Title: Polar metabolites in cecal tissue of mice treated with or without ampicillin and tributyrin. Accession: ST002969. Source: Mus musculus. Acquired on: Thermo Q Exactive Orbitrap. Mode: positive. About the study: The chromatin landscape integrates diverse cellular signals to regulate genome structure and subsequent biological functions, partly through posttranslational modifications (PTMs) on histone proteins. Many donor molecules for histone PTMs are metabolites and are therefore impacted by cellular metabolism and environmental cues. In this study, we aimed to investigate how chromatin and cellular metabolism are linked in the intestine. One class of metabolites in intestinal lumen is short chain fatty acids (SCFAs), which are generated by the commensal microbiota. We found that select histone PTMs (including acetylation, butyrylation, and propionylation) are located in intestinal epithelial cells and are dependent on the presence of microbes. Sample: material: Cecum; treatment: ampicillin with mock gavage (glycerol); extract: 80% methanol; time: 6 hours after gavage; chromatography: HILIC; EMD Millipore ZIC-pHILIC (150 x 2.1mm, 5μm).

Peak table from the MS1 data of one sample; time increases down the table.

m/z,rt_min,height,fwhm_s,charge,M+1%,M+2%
225.123,8.53,7.4e4,21,-,-,-
208.064,8.53,6.7e4,19,-,-,-
117.066,8.53,4.9e4,48,-,-,-
541.074,8.54,2.1e5,15,1,25,8
102.128,8.56,3.2e5,115,-,-,-
166.072,8.56,1.5e5,17,-,-,-
114.055,8.56,1.5e5,29,-,-,-
210.076,8.56,1.4e5,19,-,-,-
278.223,8.56,7.6e4,50,-,-,-
157.097,8.56,5.2e4,58,-,-,-
212.164,8.56,4.5e4,19,-,-,-
525.100,8.57,1.8e5,15,1,25,6
606.182,8.57,8.2e4,15,1,32,8
200.176,8.60,4.2e5,17,-,-,-
140.070,8.60,2.4e5,10,-,-,-
158.081,8.60,2.3e5,29,-,-,-
116.143,8.60,1.2e5,27,-,-,-
176.092,8.60,1.0e5,25,-,-,-
140.082,8.60,8.1e4,176,-,-,-
160.133,8.60,7.8e4,19,-,-,-
101.107,8.60,6.4e4,86,-,-,-
196.118,8.60,4.7e4,19,-,-,-
172.169,8.60,4.6e4,13,-,-,-
164.092,8.63,1.3e5,23,-,-,-
200.128,8.63,1.2e5,35,-,-,-
182.027,8.63,1.0e5,17,-,-,-
192.065,8.63,9.4e4,21,-,-,-
117.102,8.63,8.9e4,67,-,-,-
64.016,8.63,6.3e4,36,-,-,-
276.180,8.63,5.6e4,13,-,-,-
191.081,8.63,4.7e4,15,-,-,-
155.118,8.66,1.5e5,17,-,-,-
143.118,8.66,1.3e5,25,-,-,-
207.080,8.66,9.2e4,13,-,-,-
395.202,8.66,5.7e4,15,-,-,-
284.197,8.66,5.1e4,36,-,-,-
210.087,8.66,4.8e4,25,-,-,-
241.155,8.69,6.0e5,69,-,-,-
144.982,8.69,5.5e5,50,-,-,-
114.091,8.69,5.1e5,69,1,7,-
136.112,8.69,3.8e5,8,-,-,-
146.980,8.69,2.6e5,48,-,-,-
182.118,8.69,1.9e5,17,-,-,-
112.087,8.69,1.9e5,183,-,-,-
72.977,8.69,1.5e5,10,-,-,-
195.088,8.69,1.4e5,50,-,-,-
168.065,8.69,1.1e5,25,-,-,-
142.086,8.69,9.0e4,36,-,-,-
127.086,8.69,8.8e4,291,-,-,-
85.028,8.69,8.2e4,6,-,-,-
261.121,8.69,7.7e4,29,-,-,-
277.095,8.69,7.5e4,27,-,-,-
180.102,8.69,5.7e4,23,-,-,-
112.075,8.69,4.9e4,42,-,-,-
140.071,8.72,4.3e5,12,-,-,-
276.196,8.72,4.2e5,57,-,-,-
149.082,8.72,2.0e5,121,-,-,-
191.111,8.72,1.6e5,57,-,-,-
226.180,8.72,1.1e5,50,-,-,-
144.066,8.72,1.1e5,40,-,-,-
186.076,8.72,7.4e4,19,-,-,-
109.101,8.72,6.7e4,38,-,-,-
130.050,8.72,6.6e4,33,-,-,-
251.054,8.72,5.7e4,17,-,-,-
192.069,8.72,5.4e4,17,-,-,-
332.185,8.72,5.2e4,25,-,-,-
98.096,8.72,4.9e4,13,-,-,-
106.086,8.76,3.7e5,27,-,-,-
260.160,8.76,1.3e5,35,-,-,-
100.039,8.76,8.2e4,46,-,-,-
256.165,8.76,7.3e4,48,-,-,-
138.066,8.76,6.7e4,56,-,-,-
324.120,8.76,5.0e4,19,-,-,-
173.117,8.76,4.6e4,19,-,-,-
202.107,8.76,4.5e4,13,-,-,-
85.028,8.79,4.3e5,6,-,-,-
72.976,8.79,2.4e5,12,-,-,-
232.118,8.79,1.2e5,27,-,-,-
226.082,8.79,7.5e4,15,-,-,-
250.080,8.79,6.3e4,12,-,-,-
313.176,8.79,6.0e4,40,-,-,-
461.108,8.79,4.6e5,17,1,25,5
512.268,8.79,5.3e4,17,1,29,16
132.065,8.82,1.8e5,27,-,-,-
342.202,8.82,7.8e4,33,-,-,-
106.075,8.82,5.9e4,38,-,-,-
132.077,8.82,5.4e4,46,-,-,-
149.117,8.82,4.9e4,23,-,-,-
202.144,8.82,4.6e4,23,-,-,-
191.085,8.82,4.5e4,15,-,-,-
455.189,8.83,1.5e5,12,1,21,-
439.186,8.83,7.0e4,17,1,23,-
529.294,8.83,4.6e4,19,1,26,-
129.066,8.85,2.2e5,23,-,-,-
88.050,8.85,9.9e4,38,-,-,-
150.077,8.85,6.6e4,13,-,-,-
87.055,8.85,6.2e4,50,-,-,-
150.128,8.85,6.1e4,19,-,-,-
94.065,8.85,6.0e4,29,-,-,-
76.039,8.85,5.3e4,85,-,-,-
258.170,8.85,5.1e4,10,-,-,-
207.159,8.85,5.1e4,35,-,-,-
157.170,8.88,2.7e5,63,-,-,-
60.081,8.88,1.5e5,6,-,-,-
129.138,8.88,1.4e5,77,-,-,-
101.115,8.88,7.4e4,56,-,-,-
434.195,8.88,5.3e4,13,-,-,-
193.095,8.88,4.6e4,21,-,-,-
230.175,8.88,4.5e4,38,-,-,-
447.092,8.89,3.7e5,17,1,22,4
222.020,8.92,1.7e5,17,-,-,-
58.064,8.92,1.6e5,17,-,-,-
74.060,8.92,1.2e5,107,-,-,-
206.045,8.92,9.3e4,17,-,-,-
87.063,8.92,6.9e4,44,-,-,-
140.030,8.92,5.5e4,10,-,-,-
128.143,8.92,5.3e4,15,-,-,-
59.073,8.95,2.4e5,13,-,-,-
152.071,8.95,1.5e5,27,-,-,-
136.023,8.95,1.4e5,13,-,-,-
160.097,8.95,1.3e5,38,-,-,-
119.083,8.95,1.2e5,10,-,-,-
315.158,8.95,1.2e5,33,-,-,-
120.065,8.95,1.2e5,48,-,-,-
98.071,8.95,1.0e5,84,-,-,-
59.072,8.95,8.5e4,13,-,-,-
103.131,8.95,6.6e4,8,-,-,-
168.077,8.95,6.2e4,31,-,-,-
187.144,8.95,5.9e4,11,-,-,-
186.112,8.95,5.8e4,40,-,-,-
88.021,8.98,4.3e5,11,-,-,-
91.025,8.98,1.5e5,15,-,-,-
244.191,8.98,1.5e5,57,-,-,-
297.145,8.98,1.3e5,13,-,-,-
111.091,8.98,7.8e4,48,-,-,-
144.048,8.98,7.5e4,29,-,-,-
126.066,8.98,7.1e4,25,-,-,-
154.086,8.98,5.6e4,36,-,-,-
118.122,9.01,4.3e5,8,-,-,-
216.098,9.01,1.8e5,11,-,-,-
125.107,9.01,1.4e5,15,-,-,-
122.081,9.01,1.1e5,44,-,-,-
173.092,9.01,1.1e5,8,-,-,-
102.055,9.01,9.7e4,27,-,-,-
244.111,9.01,8.1e4,11,-,-,-
128.107,9.01,6.9e4,15,-,-,-
101.107,9.01,6.8e4,10,-,-,-
279.134,9.01,5.5e4,29,-,-,-
699.720,9.02,5.5e4,17,-,-,-
134.117,9.04,4.6e5,25,-,-,-
162.112,9.04,4.0e5,15,-,-,-
240.142,9.04,1.4e5,52,-,-,-
172.097,9.04,1.4e5,46,-,-,-
84.055,9.04,9.7e4,56,-,-,-
182.102,9.04,7.3e4,10,-,-,-
71.872,9.04,5.6e4,13,-,-,-
839.663,9.05,1.4e5,15,-,-,-
840.063,9.05,5.8e4,15,-,-,-
458.196,9.05,4.5e4,21,1,22,-
59.073,9.07,6.1e5,8,-,-,-
839.462,9.08,1.5e5,17,1,9,-
839.261,9.08,1.3e5,15,-,-,-
839.863,9.08,1.0e5,19,-,-,-
839.061,9.08,4.9e4,15,-,-,-
102.091,9.11,2.4e5,31,-,-,-
162.076,9.11,1.5e5,31,-,-,-
252.049,9.11,1.3e5,11,-,-,-
245.149,9.11,1.3e5,27,-,-,-
209.069,9.11,1.3e5,31,-,-,-
185.128,9.11,9.0e4,8,-,-,-
145.049,9.14,4.6e5,11,-,-,-
103.054,9.14,3.6e5,13,-,-,-
128.101,9.14,3.0e5,17,-,-,-
149.060,9.14,2.3e5,17,-,-,-
190.086,9.14,1.7e5,13,-,-,-
86.031,9.14,1.5e5,17,-,-,-
144.618,9.17,2.5e5,11,-,-,-
131.049,9.17,2.1e5,13,-,-,-
587.158,9.18,1.9e5,19,1,26,6
565.177,9.18,1.5e5,23,1,28,6
603.132,9.18,8.8e4,19,1,24,9
60.081,9.20,3.9e5,15,-,-,-
217.155,9.20,3.2e5,11,-,-,-
102.091,9.20,3.0e5,10,-,-,-
207.113,9.20,2.6e5,8,-,-,-
204.218,9.20,2.2e5,19,-,-,-
445.111,9.24,4.6e4,19,1,24,-
242.100,9.27,4.1e5,13,-,-,-
204.028,9.27,2.1e5,17,-,-,-
166.107,9.30,4.1e5,19,-,-,-
118.044,9.30,2.2e5,19,-,-,-
56.050,9.30,2.0e5,32,-,-,-
258.074,9.30,1.5e5,8,-,-,-
84.081,9.33,2.0e5,34,-,-,-
118.128,9.33,1.9e5,10,-,-,-
178.123,9.33,1.5e5,8,-,-,-
101.071,9.33,1.5e5,25,-,-,-
370.233,9.36,3.7e5,15,-,-,-
147.115,9.36,2.7e5,11,-,-,-
132.066,9.36,2.5e5,17,-,-,-
